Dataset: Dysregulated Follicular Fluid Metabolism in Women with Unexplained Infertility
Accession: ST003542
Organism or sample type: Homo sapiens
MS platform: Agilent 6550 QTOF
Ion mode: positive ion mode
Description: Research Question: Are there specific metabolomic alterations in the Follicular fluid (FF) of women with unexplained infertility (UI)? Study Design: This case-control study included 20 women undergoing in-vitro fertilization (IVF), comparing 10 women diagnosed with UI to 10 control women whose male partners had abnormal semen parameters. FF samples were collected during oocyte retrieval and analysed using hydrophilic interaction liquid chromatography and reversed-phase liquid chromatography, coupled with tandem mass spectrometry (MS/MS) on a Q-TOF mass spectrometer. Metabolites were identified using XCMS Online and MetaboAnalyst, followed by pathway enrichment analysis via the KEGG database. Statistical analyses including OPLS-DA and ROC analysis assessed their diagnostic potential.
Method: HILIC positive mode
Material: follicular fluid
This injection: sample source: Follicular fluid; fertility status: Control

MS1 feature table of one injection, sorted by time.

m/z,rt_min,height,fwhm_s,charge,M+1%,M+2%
461.237,11.66,2.2e3,41,-,-,-
179.073,11.66,1.6e3,26,-,-,-
186.085,11.72,3.7e3,15,-,-,-
282.151,11.72,2.8e3,132,-,-,-
176.099,11.72,2.7e3,29,-,-,-
291.096,11.72,2.6e3,97,-,-,-
132.065,11.72,2.2e3,147,-,-,-
198.140,11.72,1.8e3,89,-,-,-
585.265,11.78,5.5e3,59,-,-,-
370.218,11.78,2.1e3,51,-,-,-
388.244,11.78,1.9e3,34,-,-,-
533.305,11.78,1.5e3,49,-,-,-
345.164,11.84,2.1e3,81,-,-,-
567.309,11.84,2.0e3,117,-,-,-
109.075,11.84,1.7e3,66,-,-,-
334.999,11.84,1.6e3,40,-,-,-
190.107,11.91,1.7e3,33,-,-,-
468.958,11.91,1.6e3,41,-,-,-
268.173,11.96,3.4e3,40,-,-,-
278.103,11.96,1.9e3,33,-,-,-
179.071,12.03,2.3e3,22,-,-,-
364.151,12.03,2.2e3,52,-,-,-
114.090,12.14,3.7e3,33,-,-,-
362.211,12.14,2.0e3,37,-,-,-
328.169,12.21,2.1e3,164,-,-,-
384.228,12.21,1.8e3,47,-,-,-
215.094,12.21,1.6e3,46,-,-,-
184.071,12.27,1.1e4,36,-,-,-
254.075,12.27,3.3e3,473,-,-,-
136.085,12.27,2.0e3,58,-,-,-
238.063,12.27,1.8e3,123,-,-,-
375.121,12.27,1.6e3,47,-,-,-
549.267,12.33,2.5e3,40,-,-,-
389.147,12.33,2.0e3,51,-,-,-
384.178,12.33,1.6e3,33,-,-,-
387.168,12.39,1.9e3,103,-,-,-
273.123,12.39,1.7e3,32,-,-,-
566.326,12.39,1.7e3,40,-,-,-
332.882,12.39,1.5e3,40,-,-,-
426.044,12.39,1.4e3,18,-,-,-
